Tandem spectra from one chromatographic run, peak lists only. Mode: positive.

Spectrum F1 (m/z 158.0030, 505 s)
42.917:10 57.070:13 78.997:14 97.007:161 102.091:89 106.992:199 120.023:23 125.002:999 130.008:87 148.018:307 152.997:17 158.003:103

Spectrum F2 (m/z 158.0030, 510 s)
46.029:12 47.978:11 56.026:11 62.978:10 78.997:15 97.008:118 102.091:85 106.992:210 120.024:39 125.003:999 130.008:94 134.987:11 147.024:13 148.019:308 152.998:12 158.003:129

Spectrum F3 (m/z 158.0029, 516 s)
46.029:16 57.070:20 64.984:10 78.997:16 97.008:144 102.091:97 106.992:204 120.023:24 125.002:999 130.008:91 148.018:311 158.003:117

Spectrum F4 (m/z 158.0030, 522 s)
57.070:12 60.987:14 78.997:13 97.008:125 98.950:10 102.091:87 106.992:177 120.024:32 123.878:11 125.003:999 130.008:56 147.023:14 148.019:315 152.998:15 158.003:103

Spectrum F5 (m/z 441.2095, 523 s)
67.939:29 121.062:74 123.042:278 137.057:100 153.175:30 164.081:34 181.084:66 197.079:77 202.078:999 203.082:135 237.110:40 255.968:30 260.711:28 311.147:55 350.705:29 441.209:176

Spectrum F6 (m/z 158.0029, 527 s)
46.029:13 57.070:16 78.997:42 97.008:108 102.091:88 106.992:347 120.024:15 125.003:999 130.008:97 141.847:10 148.018:192 152.986:18 152.998:15 158.003:116

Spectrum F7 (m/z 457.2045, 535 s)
65.962:30 121.062:74 123.042:216 137.057:332 164.080:46 165.053:40 193.084:64 197.078:73 202.078:999 203.082:188 204.865:31 260.113:27 322.664:28 323.091:31 327.143:30 457.205:87

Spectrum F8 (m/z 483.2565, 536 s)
60.090:24 66.074:25 88.043:25 88.864:24 111.081:34 123.042:102 137.058:35 181.084:73 195.100:41 202.078:999 203.085:146 223.094:29 235.130:53 237.110:59 293.173:53 295.151:34 353.192:40 448.534:22 483.256:233

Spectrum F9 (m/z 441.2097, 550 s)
58.973:38 106.043:43 121.063:101 123.042:267 123.080:63 137.057:111 177.088:54 181.084:77 195.099:48 197.079:47 202.078:999 203.085:165 237.110:90 239.088:52 251.125:90 311.148:122 367.173:42 441.216:177

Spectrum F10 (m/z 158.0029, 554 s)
57.070:22 66.096:22 78.997:31 97.008:101 102.091:163 106.992:335 118.847:24 120.023:41 125.003:999 126.903:21 130.008:74 148.019:259 153.028:25 153.046:25 158.003:153

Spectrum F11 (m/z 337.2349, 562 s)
69.070:32 97.065:26 107.086:30 109.101:28 111.080:29 113.060:35 121.101:48 123.042:63 123.081:41 123.117:39 137.096:32 144.136:27 161.133:30 202.078:856 203.083:112 249.147:68 272.182:28 277.142:33 279.122:50 279.157:56 319.153:30 337.235:999

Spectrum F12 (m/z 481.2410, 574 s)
112.002:31 123.042:100 123.080:49 137.058:57 193.084:39 200.198:29 202.078:999 203.081:195 221.115:35 223.093:36 237.110:82 277.142:30 291.155:39 293.136:37 309.167:33 351.178:55 359.762:30 421.257:32 481.239:221

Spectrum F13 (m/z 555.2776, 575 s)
70.001:28 123.042:108 137.058:60 144.994:34 181.084:51 195.099:56 202.078:999 203.082:205 283.109:26 295.152:44 357.841:28 440.415:31 534.310:32 548.141:30

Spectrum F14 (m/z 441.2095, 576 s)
96.052:26 97.065:30 121.062:34 123.042:141 123.080:50 137.057:72 181.038:26 183.980:30 188.906:29 195.099:35 197.078:59 202.078:999 203.082:142 204.874:27 237.110:56 251.125:28 253.105:29 323.816:27 405.954:25 441.211:102

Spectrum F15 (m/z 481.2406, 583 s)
114.092:31 123.042:107 123.081:57 137.057:58 148.090:36 151.186:32 181.083:43 202.078:999 203.084:148 223.094:48 237.110:66 277.140:63 291.157:88 351.179:131 370.156:33 374.033:31 379.240:35 481.242:268

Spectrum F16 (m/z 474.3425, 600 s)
62.060:43 104.109:29 109.065:41 109.101:32 111.044:28 113.951:29 118.050:182 123.081:31 202.078:999 203.083:164 224.276:25 228.019:32 234.747:26

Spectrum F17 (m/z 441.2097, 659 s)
83.963:34 114.951:31 123.042:154 123.080:37 137.057:55 145.813:34 148.883:30 170.069:31 177.088:31 181.084:45 195.100:36 197.079:44 202.078:999 203.081:154 237.110:36 251.125:56 293.137:33 295.154:35 311.147:36 353.194:34 367.171:34 441.209:264

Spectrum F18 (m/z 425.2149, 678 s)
69.070:41 72.929:24 109.101:45 123.042:101 137.058:32 144.037:31 167.036:24 185.019:32 195.099:48 196.801:28 202.078:999 203.081:155 223.243:33 235.131:44 237.110:55 295.152:51 340.797:29 351.997:29 425.215:372

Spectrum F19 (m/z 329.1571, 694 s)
53.042:29 80.024:45 97.065:38 109.101:28 123.042:77 137.057:74 153.178:35 161.854:35 181.084:56 183.063:112 197.079:89 202.078:999 203.081:165 255.121:143 312.188:31 312.298:34 329.156:584

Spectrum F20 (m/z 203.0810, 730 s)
91.038:69 119.085:66 133.157:51 147.117:103 157.101:55 161.133:93 175.112:139 185.133:108 195.776:66 203.081:999

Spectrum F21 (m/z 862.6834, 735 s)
200.237:999 202.078:849 203.081:146 239.088:29 409.921:32 428.007:32 526.227:29 643.149:27 845.246:37

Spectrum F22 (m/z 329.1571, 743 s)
97.065:59 101.060:47 121.101:35 123.042:112 137.058:119 152.807:36 152.815:36 156.063:28 181.084:69 183.063:165 197.078:102 202.078:999 203.081:161 232.079:30 239.089:29 255.120:207 329.157:830

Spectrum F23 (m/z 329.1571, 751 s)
80.023:62 95.047:29 97.065:33 117.138:24 123.042:63 137.058:110 138.065:29 165.053:30 170.168:27 181.084:54 183.063:141 197.079:62 202.078:999 203.082:135 255.120:168 261.940:27 329.157:778

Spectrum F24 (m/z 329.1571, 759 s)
53.919:28 80.023:34 97.065:33 109.101:36 123.042:114 125.021:47 125.060:41 137.057:139 137.097:31 181.083:56 183.063:144 197.078:82 202.078:999 203.083:120 255.120:237 319.714:31 329.156:985

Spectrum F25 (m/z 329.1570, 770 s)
57.005:26 64.016:29 80.023:33 97.065:26 107.967:26 113.059:33 123.042:114 125.021:33 137.057:118 138.065:51 169.086:24 181.084:83 183.063:120 197.079:104 202.078:999 203.081:182 220.006:24 254.786:27 255.120:248 318.913:26 329.157:738

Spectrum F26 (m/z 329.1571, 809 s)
80.023:38 83.010:27 93.053:25 95.047:42 95.085:25 97.064:49 113.059:38 121.101:33 123.042:105 125.021:59 137.057:98 160.091:30 181.083:76 183.063:145 197.078:95 202.078:999 203.081:171 224.964:28 239.089:31 253.141:33 255.120:238 329.156:851

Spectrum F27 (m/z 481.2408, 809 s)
69.070:30 97.065:41 123.042:113 123.080:42 137.057:37 179.067:34 181.084:59 193.083:33 202.078:999 203.081:140 209.078:50 237.110:64 253.104:42 277.142:30 285.755:29 291.157:35 293.136:59 309.166:30 351.177:50 421.220:42 421.256:48 481.241:308

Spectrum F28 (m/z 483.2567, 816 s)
89.060:73 109.101:28 123.042:194 123.080:28 133.086:44 137.058:53 177.089:40 179.068:44 181.084:73 195.099:45 197.078:29 202.078:999 203.081:160 223.094:51 237.110:73 251.125:79 277.143:35 284.179:39 295.152:75 311.148:37 353.194:72 483.257:451

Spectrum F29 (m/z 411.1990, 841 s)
54.047:24 97.065:34 106.061:29 109.101:36 123.042:80 123.081:48 179.068:36 181.083:32 193.084:52 202.078:999 203.081:137 209.079:62 223.093:61 237.109:40 279.157:23 281.100:29 295.152:33 323.147:60 323.183:51 358.440:32 381.147:27 411.199:572

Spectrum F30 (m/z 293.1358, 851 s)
69.070:23 84.959:33 90.977:51 123.042:34 123.080:33 173.133:31 197.885:33 202.078:974 203.082:118 207.869:87 225.877:30 228.921:60 233.115:48 235.094:119 246.900:34 246.932:47 251.935:86 269.873:33 269.914:31 275.125:39 287.882:58 293.136:999

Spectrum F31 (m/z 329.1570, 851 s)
172.861:17 190.873:45 202.078:47 202.878:18 208.883:239 218.867:46 226.894:238 231.899:54 236.878:245 246.862:107 249.910:51 254.888:205 259.894:67 264.873:999 277.904:46 282.883:542 287.889:522 288.892:18 300.921:17 304.904:36 305.900:213 322.915:14

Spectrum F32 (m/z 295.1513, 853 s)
84.960:37 123.042:86 123.081:34 126.912:31 141.997:29 191.881:58 195.100:50 200.130:29 202.078:999 203.083:117 235.870:60 237.109:219 241.756:28 243.851:165 248.850:74 253.836:33 253.881:414 266.868:72 271.847:313 271.865:46 276.897:182 295.151:525

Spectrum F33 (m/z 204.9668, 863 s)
96.961:44 104.987:25 113.964:277 114.971:384 131.974:158 132.982:165 137.988:63 154.990:152 155.998:62 159.117:42 163.112:36 173.108:25 176.972:373 186.955:27 194.982:214 202.078:999 203.083:158 204.966:27

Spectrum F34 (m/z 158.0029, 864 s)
78.997:37 97.008:99 102.091:13 106.992:330 114.971:24 120.023:24 125.003:999 130.008:70 148.019:183 152.997:14 158.003:126

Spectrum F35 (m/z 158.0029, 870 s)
78.997:34 97.008:106 106.992:310 114.972:28 120.024:15 125.002:999 130.008:60 148.018:153 152.998:11 158.003:95

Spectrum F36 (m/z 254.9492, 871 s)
58.069:32 109.101:34 111.081:31 121.102:42 121.966:83 123.964:103 128.865:41 139.076:29 146.981:31 179.107:34 187.902:131 191.107:36 195.101:41 195.138:54 202.078:999 203.084:167 213.923:47 214.899:33 231.892:174

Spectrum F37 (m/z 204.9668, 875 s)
69.070:25 96.961:29 113.964:57 114.971:290 132.982:129 155.998:33 159.117:37 176.972:300 194.983:113 201.054:26 202.078:999 203.084:183 204.966:35

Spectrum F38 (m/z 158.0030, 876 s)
78.997:34 97.008:117 106.992:301 114.971:28 120.023:10 125.003:999 130.008:40 148.019:115 152.997:16 158.003:115

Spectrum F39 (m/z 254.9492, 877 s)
109.101:41 111.044:31 121.101:32 121.966:98 123.081:36 123.965:90 128.865:107 132.858:27 144.983:39 146.980:34 177.128:30 187.902:115 189.082:28 195.102:29 195.138:46 202.078:999 203.084:183 213.923:92 219.102:33 231.891:255 236.939:40 237.113:27

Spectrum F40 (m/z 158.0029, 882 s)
78.997:29 97.008:98 102.091:13 106.992:338 114.971:30 120.024:15 125.002:999 130.008:36 148.019:99 152.997:14 158.003:115

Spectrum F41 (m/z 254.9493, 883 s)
95.085:43 109.102:45 111.044:46 121.101:47 121.966:127 123.965:120 128.865:53 129.872:31 149.096:66 179.107:42 187.902:128 195.138:89 202.078:999 203.082:171 213.923:110 231.891:289

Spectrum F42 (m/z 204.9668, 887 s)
114.971:165 121.101:30 132.983:60 135.946:35 163.076:28 163.112:46 176.972:176 183.887:34 194.983:120 202.078:999 203.084:204

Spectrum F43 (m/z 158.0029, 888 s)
78.997:32 97.008:105 106.992:303 114.971:24 125.003:999 130.008:29 148.019:66 158.003:97

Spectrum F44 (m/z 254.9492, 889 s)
77.888:32 83.988:27 89.976:29 111.044:30 121.966:77 123.964:90 128.865:70 141.110:26 164.886:35 165.128:32 183.061:28 187.902:185 195.138:39 202.078:999 203.084:263 213.923:87 226.954:32 231.892:221 231.933:29 236.940:36 254.949:30

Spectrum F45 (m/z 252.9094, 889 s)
107.085:39 109.101:30 121.966:229 123.080:38 125.060:43 126.867:48 144.983:53 147.117:28 162.888:28 167.894:40 185.904:109 202.078:999 203.085:207 229.893:220

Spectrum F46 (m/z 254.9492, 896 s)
57.070:37 109.101:33 111.044:37 111.080:28 121.101:48 121.966:91 123.964:93 128.865:112 135.011:32 139.074:34 144.982:50 169.933:35 177.016:31 187.902:151 195.138:80 202.078:999 203.084:205 208.876:52 213.923:81 231.892:238

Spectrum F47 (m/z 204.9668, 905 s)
60.088:27 61.075:24 95.086:38 105.094:24 111.022:22 114.972:83 132.982:28 141.976:24 152.028:25 156.833:35 159.081:24 159.117:43 176.972:81 194.983:54 202.078:999 203.084:217

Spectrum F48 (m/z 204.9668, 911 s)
57.893:35 57.926:30 114.972:54 159.117:52 176.972:75 202.078:999 203.084:196

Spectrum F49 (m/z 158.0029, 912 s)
78.997:32 97.008:106 106.992:316 114.971:19 125.002:999 130.008:10 148.018:36 152.997:13 158.003:101

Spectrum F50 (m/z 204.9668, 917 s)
57.994:33 107.085:40 114.972:79 152.975:36 153.046:44 153.131:41 153.153:42 155.979:32 163.111:65 176.972:93 202.078:999 203.082:244

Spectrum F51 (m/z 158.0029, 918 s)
78.997:46 97.008:105 106.992:290 114.971:15 125.003:999 130.008:13 148.018:37 152.998:14 158.003:89

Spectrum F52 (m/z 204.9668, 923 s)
70.912:35 87.097:35 111.044:51 114.972:47 143.055:39 145.102:57 159.117:42 176.972:63 187.112:38 202.078:999 203.085:222

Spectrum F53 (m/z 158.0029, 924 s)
78.997:35 97.008:110 106.992:288 114.971:10 125.002:999 130.008:10 148.018:38 152.997:16 158.003:103

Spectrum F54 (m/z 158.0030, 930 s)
78.997:30 97.008:105 106.992:309 114.972:17 125.003:999 130.008:14 148.019:32 152.998:12 158.003:98

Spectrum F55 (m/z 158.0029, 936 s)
78.997:31 97.008:107 106.992:336 125.002:999 147.023:12 148.018:37 152.997:13 158.003:99

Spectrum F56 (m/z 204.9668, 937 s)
87.010:29 95.031:26 114.972:54 133.101:30 145.101:48 159.117:48 163.112:33 187.112:28 202.078:999 203.084:190

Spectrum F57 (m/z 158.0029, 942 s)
78.997:37 97.008:87 106.992:350 114.972:14 125.002:999 148.019:33 152.998:10 158.003:105

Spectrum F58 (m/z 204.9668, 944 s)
79.088:31 88.872:31 114.971:61 121.101:34 131.085:34 163.112:40 187.112:34 202.078:999 202.175:26 203.083:161

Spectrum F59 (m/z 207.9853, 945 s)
65.088:25 137.131:24 174.985:84 184.969:669 202.078:999 203.086:221 207.985:97

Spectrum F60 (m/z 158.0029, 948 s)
78.997:31 97.008:118 106.992:323 125.003:999 148.018:33 152.997:13 158.003:98

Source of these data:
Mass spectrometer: Orbitrap Exploris 480
Run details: method: Pos mode, MS2, Orbitrap Exploris 480, C18; run type: blank
Data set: DOM Interlab Ring Trial LCMS - Lab 26
